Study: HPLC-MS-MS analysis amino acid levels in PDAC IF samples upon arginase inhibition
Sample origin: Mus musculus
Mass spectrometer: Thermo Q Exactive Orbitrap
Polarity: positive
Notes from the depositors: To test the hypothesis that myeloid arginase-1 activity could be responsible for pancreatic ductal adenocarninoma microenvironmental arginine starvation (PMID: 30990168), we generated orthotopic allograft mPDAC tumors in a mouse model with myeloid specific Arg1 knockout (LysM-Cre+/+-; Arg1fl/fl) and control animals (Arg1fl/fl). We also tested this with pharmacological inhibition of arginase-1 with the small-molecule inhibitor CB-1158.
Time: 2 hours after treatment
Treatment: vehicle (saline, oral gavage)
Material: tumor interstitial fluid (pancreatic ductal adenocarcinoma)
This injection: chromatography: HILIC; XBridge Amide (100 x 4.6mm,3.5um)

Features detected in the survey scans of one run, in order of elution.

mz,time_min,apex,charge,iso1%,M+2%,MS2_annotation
124.0999,7.78,2.6e7,1,1,1,
105.1101,7.78,1.6e7,1,2,-,
72.0807,7.78,4.3e6,1,4,-,
77.0911,7.78,2.1e6,-,-,-,
138.0547,7.78,2.1e6,1,8,-,
201.9332,7.78,1.2e6,-,-,-,
123.0965,7.78,8.9e5,-,-,-,
141.0655,7.78,8.2e5,-,-,-,
126.0160,7.81,1.2e6,-,-,-,
249.1142,7.81,1.2e6,-,-,-,
163.9774,7.83,8.6e6,1,2,6,
398.0320,7.83,2.0e6,-,-,-,
414.0070,7.83,1.3e6,1,8,20,
246.0215,7.83,7.6e5,1,7,-,
132.1016,7.85,8.3e6,-,-,-,
122.0839,7.85,5.4e6,-,-,-,
176.1390,7.85,2.1e6,-,-,-,
126.0265,7.85,2.0e6,1,16,-,
126.0165,7.85,1.9e6,-,-,-,
104.1105,7.85,1.7e6,-,-,-,
126.0255,7.85,1.3e6,-,-,-,
251.0361,7.88,2.1e7,1,3,8,
167.0482,7.88,1.4e7,1,5,4,
376.0501,7.88,6.6e6,1,7,13,
393.0767,7.88,1.3e6,1,7,15,
126.0217,7.90,3.0e8,1,0,4,
143.0482,7.90,2.1e7,1,2,4,
127.0249,7.90,6.5e6,-,-,-,
104.0707,7.90,5.1e6,1,5,-,
127.0210,7.90,2.1e6,-,-,-,
108.0111,7.90,1.2e6,-,-,-,
127.0187,7.90,8.9e5,-,-,-,
148.0035,7.95,9.0e6,1,2,4,
241.0847,7.97,2.8e6,1,7,-,
247.0986,7.97,1.6e6,-,-,-,
116.0704,8.00,1.4e8,1,0,-,C5H10NO2+
122.0841,8.00,9.0e7,-,-,-,
117.0737,8.00,7.9e6,1,2,-,
70.0651,8.00,5.1e6,1,4,-,
121.0809,8.00,3.0e6,-,-,-,
130.0860,8.00,2.2e6,1,6,-,
169.9855,8.00,8.1e5,-,-,-,
75.0755,8.02,2.5e6,-,-,-,
117.0738,8.04,6.2e6,1,9,-,
64.0159,8.04,3.1e6,-,-,-,
247.0573,8.04,1.8e6,1,7,-,
203.2226,8.07,3.0e6,1,11,-,
83.0602,8.09,6.5e6,-,-,-,
230.0953,8.12,1.5e7,1,9,4,
268.0512,8.12,1.0e7,1,9,7,
252.0773,8.12,4.8e6,1,9,5,
289.1434,8.12,7.7e5,1,9,-,
282.1190,8.17,9.9e5,1,12,-,
176.1278,8.19,1.5e6,1,6,-,
104.1068,8.21,8.3e7,-,-,-,C5H14NO [M]+
146.1649,8.24,4.3e6,1,7,-,
166.0860,8.24,2.2e6,-,-,-,C9H11NO2 [M+H]+
245.2331,8.26,3.8e6,-,-,-,
104.0707,8.26,2.2e6,-,-,-,
101.0709,8.26,8.9e5,1,4,-,
158.1649,8.26,8.5e5,1,8,-,
120.1018,8.26,7.3e5,1,5,14,
122.0812,8.29,5.5e7,1,0,1,
123.0843,8.29,2.5e6,1,13,-,
241.1542,8.29,1.5e6,1,13,-,
136.9400,8.29,1.3e6,-,-,-,
120.9661,8.29,1.2e6,-,-,-,
104.9921,8.31,1.2e6,-,-,-,
118.0861,8.33,9.2e6,-,-,-,
90.0548,8.36,1.1e7,-,-,-,
146.0809,8.36,9.0e5,1,8,-,
132.0659,8.38,6.8e6,-,-,-,
110.0269,8.38,5.3e6,1,2,4,
175.1074,8.38,7.9e5,-,-,-,
122.0840,8.41,1.9e6,-,-,-,
83.0602,8.43,7.1e6,-,-,-,
184.0940,8.43,3.9e6,1,7,-,
162.1192,8.43,2.7e6,-,-,-,
162.1065,8.43,2.5e6,-,-,-,
132.0669,8.46,9.1e6,1,4,-,
162.1031,8.46,9.4e5,-,-,-,
131.0815,8.46,7.6e5,-,-,-,
94.0619,8.48,7.1e6,-,-,-,
200.0679,8.48,3.1e6,1,8,7,
323.2167,8.48,1.4e6,1,15,-,
163.1095,8.48,1.3e6,-,-,-,
162.1121,8.50,3.9e8,1,8,1,C7H16NO3+
90.0548,8.50,3.7e7,1,4,-,
285.1274,8.50,1.1e6,1,8,-,
293.1811,8.50,7.3e5,1,18,-,
132.0765,8.52,3.7e8,1,0,-,C4H10N3O2+
263.1458,8.52,1.9e7,1,7,1,C8H19N6O4+
133.0798,8.52,1.6e7,1,1,1,
170.0322,8.52,1.4e7,1,5,7,
154.0584,8.52,1.3e7,1,4,-,
133.0736,8.52,3.8e6,1,4,-,
136.0478,8.52,2.6e6,1,4,-,
137.0706,8.55,3.5e6,1,8,-,
190.1294,8.55,1.7e6,1,6,-,
247.1662,8.55,1.5e6,1,15,-,
132.7867,8.55,8.9e5,-,-,-,
114.0660,8.57,4.7e6,1,4,-,
131.3726,8.57,8.8e5,-,-,-,
120.0654,8.62,1.8e7,1,4,-,C4H10NO3+
125.0758,8.62,1.5e7,-,-,-,
308.0902,8.62,2.9e6,-,-,-,
411.1606,8.62,9.7e5,-,-,-,
229.1542,8.62,9.4e5,1,14,-,
296.0653,8.65,3.9e7,1,8,7,
280.0915,8.65,3.2e7,1,8,1,
389.1786,8.65,1.1e7,1,12,2,
83.0602,8.65,7.9e6,-,-,-,
132.1014,8.65,4.9e6,-,-,-,
81.0446,8.65,1.9e6,-,-,-,
74.0599,8.65,1.4e6,-,-,-,
76.0756,8.65,8.1e5,-,-,-,
118.0609,8.69,5.4e6,1,3,-,
154.0740,8.69,3.9e6,-,-,-,
172.0667,8.69,1.9e6,-,-,-,
260.0508,8.69,1.1e6,-,-,-,
256.1897,8.69,1.1e6,-,-,-,
326.1072,8.69,9.4e5,1,11,-,
166.0530,8.69,8.8e5,-,-,-,
258.1096,8.72,3.7e8,1,9,1,
316.1624,8.72,8.5e6,1,11,-,
104.1068,8.74,1.0e7,-,-,-,
333.1777,8.74,2.2e6,1,10,-,
84.0443,8.74,2.0e6,-,-,-,
131.0530,8.76,2.7e6,1,13,-,
204.1227,8.76,1.0e6,-,-,-,C9H18NO4+
184.0730,8.76,7.3e5,-,-,-,
148.0601,8.79,2.0e8,1,6,1,glutamic acid; C5H9NO4 [M+H]+
154.0738,8.79,1.7e7,-,-,-,
151.1437,8.79,4.0e6,1,7,-,
102.0548,8.79,2.4e6,1,3,-,
336.0867,8.79,7.6e5,1,12,-,
76.0756,8.81,7.3e6,1,3,-,
76.0392,8.81,4.2e6,1,2,-,
84.0443,8.81,3.0e6,1,4,-,
104.0704,8.81,1.7e6,1,5,-,
148.0662,8.81,1.5e6,-,-,-,
136.0636,8.81,1.5e6,-,-,-,
148.0651,8.81,1.1e6,-,-,-,
147.0700,8.81,7.4e5,-,-,-,
130.0497,8.84,7.2e7,1,5,-,
171.0760,8.84,4.0e6,1,7,-,
147.0762,8.86,1.3e8,1,0,1,C5H10N2O3 [M+H]+
148.0789,8.86,7.6e6,1,1,-,
169.0580,8.86,2.2e6,1,5,-,
170.0920,8.86,1.0e6,1,8,-,
101.0708,8.86,8.4e5,-,-,-,
146.1174,8.88,7.4e7,1,8,-,
185.0319,8.88,6.1e6,1,6,6,
238.0445,8.88,2.1e6,1,6,-,
362.1311,8.88,7.3e5,-,-,-,
216.0627,8.91,2.6e7,1,5,1,
165.0876,8.91,1.2e7,-,-,-,
156.0764,8.91,1.1e7,1,5,1,histidine; C6H9N3O2 [M+H]+
198.0522,8.91,1.0e6,-,-,-,
207.0138,8.91,8.9e5,-,-,-,
134.0445,8.93,7.3e6,1,4,-,C4H7NO4 [M+H]+
79.9896,8.93,5.4e6,-,-,-,
162.0757,8.93,4.1e6,1,6,11,
116.0704,8.93,3.4e6,-,-,-,
139.0550,8.93,1.5e6,-,-,-,
160.1329,8.96,1.4e8,1,9,-,C8H18NO2+
254.0186,8.96,6.3e6,1,5,7,
245.2331,8.96,4.0e6,1,11,-,
222.9877,8.96,1.3e6,1,5,13,
133.0606,8.98,6.1e6,1,4,-,
83.0603,8.98,5.8e6,-,-,-,
203.1013,8.98,2.0e6,-,-,-,
146.1649,8.98,1.9e6,1,10,-,
106.0497,8.98,1.8e6,-,-,-,C3H7NO3 [M+H]+
203.2226,8.98,1.6e6,1,11,-,
110.0568,8.98,1.3e6,-,-,-,
112.8955,8.98,7.5e5,-,-,-,
132.0766,9.01,2.4e7,-,-,-,
118.0860,9.01,6.4e6,-,-,-,C5H12NO2+
90.0548,9.01,5.8e6,-,-,-,
116.0704,9.01,4.9e6,-,-,-,
126.0218,9.01,4.9e6,-,-,-,
170.0323,9.01,2.2e6,-,-,-,
181.1193,9.03,4.9e7,1,1,1,
164.0929,9.03,1.1e7,-,-,-,
176.1027,9.03,5.1e6,1,5,-,
209.9561,9.03,2.4e6,1,5,14,
180.1161,9.03,1.5e6,-,-,-,
159.0762,9.03,1.2e6,-,-,-,
291.9742,9.03,1.2e6,1,5,-,
184.0730,9.03,1.0e6,-,-,-,
62.0602,9.03,8.7e5,-,-,-,
218.0719,9.03,8.2e5,-,-,-,
219.0752,9.05,2.7e7,1,1,6,
198.0887,9.05,1.0e7,1,7,6,
214.0584,9.05,2.8e6,1,7,-,
118.0861,9.05,2.1e6,-,-,-,C5H12NO2+
208.9722,9.05,1.5e6,1,6,13,
126.1024,9.05,1.4e6,1,8,-,
348.0694,9.05,1.0e6,-,-,-,
